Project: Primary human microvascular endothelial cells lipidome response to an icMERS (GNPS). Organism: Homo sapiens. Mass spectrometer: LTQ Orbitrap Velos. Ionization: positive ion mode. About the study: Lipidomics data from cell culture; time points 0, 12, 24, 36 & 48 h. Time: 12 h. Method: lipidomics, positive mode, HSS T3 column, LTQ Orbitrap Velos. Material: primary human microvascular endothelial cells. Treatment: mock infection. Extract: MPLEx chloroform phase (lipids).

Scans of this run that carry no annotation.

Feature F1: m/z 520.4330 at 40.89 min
199.240:1196, 227.153:1012, 237.141:858, 377.424:966, 390.319:721, 407.427:2959, 408.393:2415, 433.445:717, 448.323:719, 460.545:882, 463.532:788, 464.404:2015, 465.308:1754, 475.329:2029, 484.995:1702, 502.501:9999, 503.358:9479, 505.439:722.

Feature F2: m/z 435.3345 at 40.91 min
85.122:1755, 86.100:929, 109.131:1437, 127.117:2167, 128.120:1344, 141.162:2129, 151.183:794, 275.117:1131, 276.161:1863, 277.125:1533, 289.142:796, 290.199:2284, 291.285:2477, 309.252:811, 377.344:4379, 393.456:1056, 399.354:1324, 417.484:9999.

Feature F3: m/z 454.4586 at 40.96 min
183.183:677, 237.132:534, 239.285:864, 295.328:378, 315.153:1339, 329.154:1117, 333.107:427, 367.244:464, 394.454:1100, 396.381:514, 398.471:431, 399.261:1274, 408.432:386, 409.411:877, 422.476:1479, 426.288:476, 436.419:6879, 437.361:9999.

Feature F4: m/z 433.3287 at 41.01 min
85.122:4460, 99.103:1861, 127.118:7006, 141.119:8402, 149.012:704, 275.107:8461, 289.106:9999, 293.184:1876, 307.200:1897, 415.429:297.

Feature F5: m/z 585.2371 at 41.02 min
211.173:1870, 340.089:1073, 529.380:230, 566.937:627, 568.166:9999.

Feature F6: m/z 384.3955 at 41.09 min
97.101:274, 110.892:277, 165.996:296, 182.190:341, 281.323:253, 295.178:289, 299.160:376, 310.309:3686, 313.742:300, 323.329:5253, 324.326:336, 324.360:638, 328.354:571, 342.367:533, 354.368:403, 366.371:9999.

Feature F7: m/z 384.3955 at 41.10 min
272.232:205, 310.280:417, 323.360:1728, 324.315:242, 328.324:248, 366.400:9999, 367.388:1972, 384.397:1135.

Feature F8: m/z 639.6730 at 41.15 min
314.372:4838, 353.388:967, 443.473:768, 491.750:793, 527.354:1843, 538.607:712, 551.449:1335, 565.454:1616, 576.532:1240, 579.530:1188, 581.427:3300, 583.411:9999, 584.295:2267, 594.530:1180, 621.492:5624, 622.523:3325, 623.593:1139, 631.643:1064.

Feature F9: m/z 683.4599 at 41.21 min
283.228:310, 370.376:2414, 384.314:470, 410.282:395, 429.197:940, 469.243:281, 494.377:383, 551.713:550, 559.511:821, 571.650:492, 607.562:389, 624.386:9999, 625.513:680, 648.105:532, 654.006:304, 665.693:3037, 666.342:6410, 672.637:404.

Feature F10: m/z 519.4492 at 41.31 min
251.246:257, 363.217:322, 364.397:1145, 365.425:1087, 405.289:926, 406.337:6077, 407.353:9999, 413.346:270, 447.401:532, 463.375:216, 483.500:417, 501.470:3113, 502.505:421, 503.594:277, 504.515:1795.

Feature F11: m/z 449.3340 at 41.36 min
109.016:407, 123.072:1116, 125.167:422, 165.163:431, 191.182:424, 219.212:399, 263.295:449, 270.321:1474, 333.329:427, 337.338:426, 347.321:402, 375.417:430, 389.365:726, 391.366:957, 393.284:1227, 403.479:539, 413.426:1323, 431.405:9999.

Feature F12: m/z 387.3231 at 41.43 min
105.114:205, 135.108:261, 149.107:292, 173.167:1012, 177.125:343, 187.174:360, 201.114:9999, 202.190:412, 217.209:645, 219.114:798, 243.195:1543, 255.122:252, 275.321:381, 289.292:209, 331.229:1021, 352.392:226, 369.334:1775, 370.343:536.

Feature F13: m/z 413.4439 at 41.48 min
171.140:1331, 217.251:1042, 245.251:1032, 255.235:1063, 269.159:1083, 283.276:2409, 287.135:1651, 301.297:2996, 313.223:974, 353.431:2240, 355.396:1077, 357.391:2742, 358.360:891, 367.450:3207, 368.431:1395, 371.382:1444, 395.447:9999, 397.268:738.

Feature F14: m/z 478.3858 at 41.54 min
432.204:312, 433.367:9999, 460.463:593, 461.417:216.

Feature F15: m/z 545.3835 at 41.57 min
306.077:1121, 307.291:1653, 339.043:802, 361.393:776, 432.341:975, 459.368:1045, 461.474:1006, 471.057:717, 485.831:722, 487.268:1891, 489.303:8699, 500.178:4507, 501.281:934, 502.460:1553, 503.398:924, 510.531:1109, 527.360:9999, 528.280:2954.

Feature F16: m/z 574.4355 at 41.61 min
292.364:551, 321.291:529, 420.412:1964, 421.477:470, 462.369:652, 487.395:4094, 511.348:889, 517.507:1047, 518.392:2058, 529.482:1082, 537.853:745, 538.570:873, 539.382:1233, 542.654:586, 546.540:559, 555.866:1452, 556.513:9999, 557.513:2600.

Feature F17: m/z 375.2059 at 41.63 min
263.160:421, 319.144:9999, 320.187:1271, 357.327:573.

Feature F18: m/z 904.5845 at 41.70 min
255.192:2154, 283.003:2307, 286.896:1861, 547.506:2810, 645.658:3357, 649.471:1927, 719.705:2505, 801.483:2315, 806.689:5039, 812.483:2176, 813.525:4589, 817.580:9999, 819.493:2549, 845.483:2292, 846.604:5209, 869.565:2324, 886.690:9413, 887.691:7382.

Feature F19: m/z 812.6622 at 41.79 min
120.965:210, 184.072:2075, 207.997:1169, 319.144:720, 326.340:9999, 341.303:402, 375.206:9999, 431.268:9086, 487.331:2649, 605.544:313, 627.530:924.

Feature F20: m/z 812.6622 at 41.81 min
326.312:4238, 431.234:1084, 487.317:9999, 627.503:2976.

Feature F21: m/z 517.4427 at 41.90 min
363.356:1427, 405.339:9999, 406.281:224, 445.442:389, 502.459:1198.

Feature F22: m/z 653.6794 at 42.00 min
227.172:4065, 255.226:3020, 256.265:943, 283.271:5898, 326.335:4221, 327.389:9999, 328.353:3320, 341.275:949, 367.425:1444, 369.207:603, 384.993:665, 593.546:619, 595.480:531, 597.380:1422, 607.424:881, 635.692:1462, 636.606:1070, 645.399:533.

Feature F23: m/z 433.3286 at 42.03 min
85.110:3918, 99.091:1634, 127.091:6088, 141.108:6977, 148.981:1639, 195.122:230, 275.089:9999, 287.870:344, 289.127:8041, 293.151:2605, 307.150:2546, 377.299:228, 415.456:691.

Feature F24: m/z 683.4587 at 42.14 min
264.273:3628, 309.316:1368, 370.392:7245, 383.363:947, 502.726:1952, 520.591:1246, 521.602:1073, 559.554:979, 571.418:1040, 623.476:1008, 625.032:2334, 625.647:1665, 638.738:1378, 647.721:931, 648.479:966, 664.894:1119, 665.637:5688, 666.324:9999.

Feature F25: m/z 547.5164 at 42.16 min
210.197:8144, 227.208:2300, 394.450:1063, 512.587:243, 529.589:912, 530.501:9999, 531.481:306.

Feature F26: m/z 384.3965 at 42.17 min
240.231:221, 272.293:465, 299.162:288, 310.309:4108, 323.329:2876, 324.361:1323, 342.371:672, 354.369:293, 356.380:256, 366.371:9999.

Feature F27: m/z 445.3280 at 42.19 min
132.138:9999, 149.023:1587, 149.059:434, 193.085:748, 314.340:3835, 333.273:302, 377.317:264, 389.184:259, 427.352:340.

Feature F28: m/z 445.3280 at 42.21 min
85.077:1571, 99.121:1279, 132.103:9760, 139.128:6708, 141.081:4492, 149.096:1033, 167.152:503, 189.183:857, 193.179:740, 287.138:3037, 289.158:4628, 305.122:1629, 307.231:8778, 314.338:9999, 333.394:820, 389.346:1028, 427.391:6894, 428.919:2990.

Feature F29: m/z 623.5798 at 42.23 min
399.133:236, 455.195:3379, 511.258:9999, 567.321:3911.

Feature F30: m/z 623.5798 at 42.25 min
228.222:224, 286.200:7094, 511.343:1135, 547.524:2524, 567.313:9999, 568.315:652, 605.568:573, 606.543:447.

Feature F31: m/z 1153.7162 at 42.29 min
309.222:2768, 310.257:9999, 483.059:4990, 521.601:3074, 523.156:3026, 747.603:4556, 810.534:3994, 822.794:2511, 846.835:5589, 859.579:2783, 932.831:2950, 985.925:9072, 1079.783:3974, 1100.618:4910, 1107.516:3496, 1111.537:9045, 1123.667:4874, 1135.870:5720.

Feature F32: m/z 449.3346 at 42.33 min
95.070:421, 109.080:953, 111.128:343, 123.113:963, 137.100:453, 141.182:568, 165.114:600, 191.232:430, 193.129:359, 290.358:337, 291.284:537, 308.240:524, 309.316:660, 391.374:1443, 392.457:367, 393.403:1079, 431.396:9999, 432.353:409.

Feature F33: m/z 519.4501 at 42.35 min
363.343:624, 364.422:1003, 365.432:1220, 405.326:929, 406.374:6117, 407.368:9999, 408.188:429, 413.392:229, 445.447:289, 447.502:751, 461.371:250, 463.305:879, 474.474:221, 483.503:346, 501.450:3184, 502.440:352, 504.489:2133.

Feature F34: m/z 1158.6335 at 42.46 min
255.082:5346, 415.339:3966, 608.768:4040, 658.721:5013, 726.667:4720, 785.020:5134, 816.578:3740, 824.707:5956, 848.548:4276, 1016.793:6629, 1038.766:6861, 1078.021:9999, 1082.884:4474, 1105.377:4575, 1111.506:2717, 1114.761:4777, 1123.930:2907, 1140.426:4114.

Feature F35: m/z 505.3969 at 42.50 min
279.276:333, 321.109:385, 349.271:328, 363.311:327, 377.321:477, 393.239:391, 407.302:515, 417.415:395, 431.485:728, 445.473:843, 447.661:708, 448.366:1078, 449.304:5898, 450.003:385, 469.518:1223, 487.486:9999, 488.362:1019, 497.103:486.

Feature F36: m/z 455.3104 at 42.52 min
217.219:2816, 221.082:889, 245.172:1135, 315.173:2154, 329.249:1534, 367.289:866, 371.327:778, 385.377:1099, 399.214:6300, 400.323:723, 409.237:823, 410.472:850, 413.494:4839, 423.510:974, 427.500:737, 436.516:1584, 437.449:9999, 438.469:3010.

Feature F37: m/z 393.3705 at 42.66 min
95.085:3347, 97.100:2898, 109.101:4707, 111.116:2488, 113.059:3254, 123.116:5219, 125.132:1189, 137.132:5273, 141.090:1742, 151.147:2541, 155.106:1865, 165.127:1750, 165.163:1949, 179.179:1554, 183.137:4399, 197.153:1153, 375.360:3015, 393.368:9999.

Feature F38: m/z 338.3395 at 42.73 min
83.109:60, 95.097:77, 97.122:127, 111.149:74, 163.188:57, 170.223:88, 184.224:100, 198.166:121, 212.271:151, 226.181:154, 268.214:200, 294.350:63, 296.349:70, 303.300:1041, 320.364:180, 321.298:2066, 321.958:70, 338.337:9999.

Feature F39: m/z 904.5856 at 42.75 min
283.151:3154, 309.326:2285, 523.584:1564, 623.369:1810, 629.664:2468, 643.977:2046, 645.651:9999, 745.550:1783, 817.572:5502, 818.388:5478, 819.784:3581, 828.694:2479, 844.602:1986, 869.575:4834, 874.995:4013, 886.748:8666, 887.851:5873, 896.017:2712.

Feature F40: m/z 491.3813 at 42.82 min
123.128:688, 151.199:435, 210.220:285, 227.257:291, 281.262:354, 389.423:288, 417.417:524, 431.393:1069, 433.471:1144, 434.439:417, 435.436:788, 445.516:602, 446.481:963, 455.468:1042, 461.548:268, 473.457:9999, 474.328:662, 482.980:261.

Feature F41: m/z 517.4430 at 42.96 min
363.350:1418, 405.347:9999, 445.437:397, 502.453:1357.

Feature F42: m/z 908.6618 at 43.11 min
227.206:7592, 255.243:9999, 255.907:304, 283.105:1274, 487.314:308, 515.411:405, 627.632:207, 648.591:830, 649.602:3032, 890.597:288, 891.710:2517.

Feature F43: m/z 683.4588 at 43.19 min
298.362:338, 323.150:210, 339.163:236, 353.014:227, 429.225:369, 472.720:271, 558.593:274, 571.564:446, 609.456:336, 623.616:215, 625.762:430, 634.518:269, 638.617:238, 665.681:2353, 666.387:9999, 669.007:230, 671.818:414, 674.918:327.

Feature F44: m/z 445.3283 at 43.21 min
95.085:227, 97.101:229, 109.101:269, 123.116:207, 132.138:9999, 139.147:266, 149.023:2226, 149.059:385, 193.085:579, 314.340:4140, 333.277:207, 389.220:1282, 427.350:303.

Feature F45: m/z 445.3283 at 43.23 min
85.087:1628, 97.132:600, 132.104:6684, 139.098:9999, 141.124:5214, 149.064:1118, 189.133:630, 287.069:5493, 289.107:8871, 305.247:1754, 307.186:6586, 314.310:8095, 333.407:806, 371.279:554, 389.172:4807, 427.371:4860, 428.441:970, 429.093:2741.

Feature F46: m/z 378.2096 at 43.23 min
97.064:8136, 99.043:8850, 101.059:7001, 101.947:6027, 109.100:9913, 112.890:5553, 123.116:9999, 132.955:6580, 176.926:7173, 210.759:7373, 215.212:6495, 367.088:6338.

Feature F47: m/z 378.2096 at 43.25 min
97.133:1869, 99.137:1651, 111.129:1523, 113.108:929, 115.082:1956, 138.047:1443, 150.088:1277, 151.178:1316, 166.992:1054, 192.221:1718, 210.203:1093, 266.299:1762, 294.263:1128, 315.220:1901, 320.310:964, 358.155:1062, 360.410:9999, 361.304:3341.

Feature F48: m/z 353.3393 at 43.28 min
95.085:3615, 97.100:3872, 109.101:3911, 111.116:4066, 121.101:1922, 123.116:2658, 125.132:1216, 135.116:2393, 137.132:1413, 149.132:2311, 177.163:1205, 285.277:2221, 303.303:2900, 317.319:2065, 318.323:1516, 321.313:2120, 335.329:9999, 336.333:1741.

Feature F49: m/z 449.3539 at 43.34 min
85.069:2077, 99.098:858, 123.088:1352, 141.046:4316, 142.107:2944, 143.100:786, 149.008:657, 151.172:1116, 165.190:863, 289.062:1343, 290.155:2929, 291.145:3017, 307.306:1918, 308.165:4231, 309.156:6288, 391.382:1515, 393.279:713, 431.372:9999.

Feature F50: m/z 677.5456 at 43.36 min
184.072:9999, 185.076:3042, 186.077:1328.

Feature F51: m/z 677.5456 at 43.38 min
184.048:9999, 184.989:3325, 186.025:1221, 621.331:507, 659.517:2066.

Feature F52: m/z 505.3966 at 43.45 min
125.143:386, 195.122:300, 221.221:366, 249.209:276, 253.248:312, 289.297:267, 379.330:281, 387.251:453, 445.473:497, 447.489:532, 449.257:1282, 457.370:511, 459.423:524, 460.522:295, 469.548:956, 487.463:9999, 488.375:1186, 496.918:526.

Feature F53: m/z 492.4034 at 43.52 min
435.516:208, 437.359:685, 447.339:1628, 448.346:9999, 457.457:266, 475.401:3506, 476.433:287.

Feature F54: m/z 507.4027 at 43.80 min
409.365:211, 447.424:332, 449.393:274, 451.295:290, 461.540:491, 471.444:1209, 489.453:9999, 490.455:247.

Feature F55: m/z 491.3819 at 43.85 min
123.059:699, 125.071:273, 151.150:643, 321.308:262, 377.321:263, 379.339:295, 407.454:296, 417.494:514, 431.462:693, 433.422:1031, 435.382:527, 445.542:368, 446.413:736, 447.447:399, 455.485:895, 473.438:9999, 474.408:474, 483.100:535.

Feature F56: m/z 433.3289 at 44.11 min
99.121:2027, 127.098:5947, 141.143:6830, 149.022:4279, 195.087:409, 275.101:9613, 289.155:9999, 293.175:1874, 307.209:2507, 415.386:1219.

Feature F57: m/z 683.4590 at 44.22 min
251.267:2218, 311.339:3372, 324.980:2910, 355.169:2420, 383.171:2403, 420.928:2494, 453.402:2094, 553.498:2127, 595.310:2414, 609.454:4463, 623.636:3086, 624.704:2156, 625.513:4941, 627.562:3310, 638.551:2173, 647.597:2249, 665.637:9440, 666.504:9999.

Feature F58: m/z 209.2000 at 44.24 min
135.179:222, 139.153:912, 149.040:9677, 151.162:238, 167.042:6196, 191.091:9999.

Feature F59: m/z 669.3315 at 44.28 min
295.297:6373, 308.241:1002, 314.334:2382, 340.103:2290, 356.340:2715, 525.547:806, 611.539:884, 613.366:2937, 623.530:795, 624.458:5178, 630.618:2754, 631.629:2432, 632.734:1308, 633.728:1327, 650.580:1353, 651.603:6456, 652.418:9999, 660.862:959.

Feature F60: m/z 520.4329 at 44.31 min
123.097:412, 151.189:438, 169.144:365, 193.169:424, 265.098:330, 276.167:312, 362.027:396, 364.278:329, 390.316:342, 447.412:446, 456.883:345, 462.414:540, 464.354:421, 474.443:842, 475.476:500, 485.305:940, 502.448:9999, 503.455:4272.

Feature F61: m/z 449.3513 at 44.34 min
86.122:2099, 99.095:3042, 141.144:9999, 142.139:6918, 143.135:1994, 149.106:608, 150.139:345, 288.063:261, 289.264:3047, 290.213:7655, 291.179:7709, 307.238:2027, 308.224:5532, 309.218:6415, 391.478:1280, 393.421:412, 413.489:757, 431.436:5844.

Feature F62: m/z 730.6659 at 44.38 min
133.099:493, 166.861:327, 184.073:9999, 185.076:1861, 186.078:530, 284.333:978, 293.188:442, 576.232:396, 614.874:334, 635.173:373, 649.366:372.

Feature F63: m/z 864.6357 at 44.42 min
227.148:7460, 255.206:9999, 283.340:263, 487.405:355, 509.213:233, 515.450:322, 679.572:696, 805.538:233, 846.666:504, 847.666:2900.

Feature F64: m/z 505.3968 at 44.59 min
149.132:425, 165.116:600, 223.235:672, 307.342:729, 311.673:531, 335.264:768, 367.351:543, 374.374:439, 407.330:953, 434.266:650, 447.372:1068, 448.755:425, 449.507:678, 459.487:577, 469.453:869, 472.423:508, 487.553:9999, 488.399:1078.

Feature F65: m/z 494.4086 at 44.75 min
93.899:1918, 110.139:1779, 113.028:2068, 137.096:2571, 149.024:2377, 179.143:2293, 218.751:2214, 219.175:1930, 249.782:2092, 295.229:2523, 326.797:2008, 376.967:2330, 379.383:2023, 438.222:2787, 439.201:9999, 467.339:2172, 476.446:6254, 494.414:6610.

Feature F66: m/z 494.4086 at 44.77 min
438.354:513, 439.284:1149, 448.267:2036, 449.368:9999, 476.413:3237, 477.441:1250.

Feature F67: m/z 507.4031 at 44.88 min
267.217:229, 305.085:225, 335.319:281, 349.419:249, 391.400:249, 395.463:292, 401.379:221, 447.510:329, 448.394:589, 451.352:583, 462.398:232, 471.543:1222, 489.470:9999, 490.542:902.

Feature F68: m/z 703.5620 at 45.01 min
184.064:9999, 185.051:2839, 186.048:1229, 685.666:1786.

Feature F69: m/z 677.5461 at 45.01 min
124.999:327, 184.072:9999, 185.076:3154, 186.077:1313.

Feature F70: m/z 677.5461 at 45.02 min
184.060:9999, 185.042:2015, 186.029:928, 555.448:392, 621.589:443, 659.620:1317, 660.609:203.

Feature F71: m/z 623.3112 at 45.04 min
227.238:546, 228.174:476, 267.274:3776, 309.296:601, 322.136:2024, 511.384:984, 563.633:319, 565.495:492, 567.349:9999, 587.882:222, 588.722:345, 603.978:214, 604.784:659, 606.229:8730, 615.173:420.

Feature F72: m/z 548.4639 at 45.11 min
210.230:458, 270.321:285, 309.358:245, 319.282:206, 348.325:272, 375.310:213, 437.380:658, 488.517:360, 490.429:349, 493.257:9999, 513.459:638, 530.480:4753, 531.474:3408.

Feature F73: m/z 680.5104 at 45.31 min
184.073:9999, 185.076:2761, 186.077:1284, 227.200:212, 680.510:316.

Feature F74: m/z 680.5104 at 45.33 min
184.074:9999, 185.047:3327, 186.170:1835, 227.219:695, 340.407:3130, 556.518:207, 624.567:390, 635.638:234, 645.295:228, 660.727:280, 662.794:713, 663.599:2610.
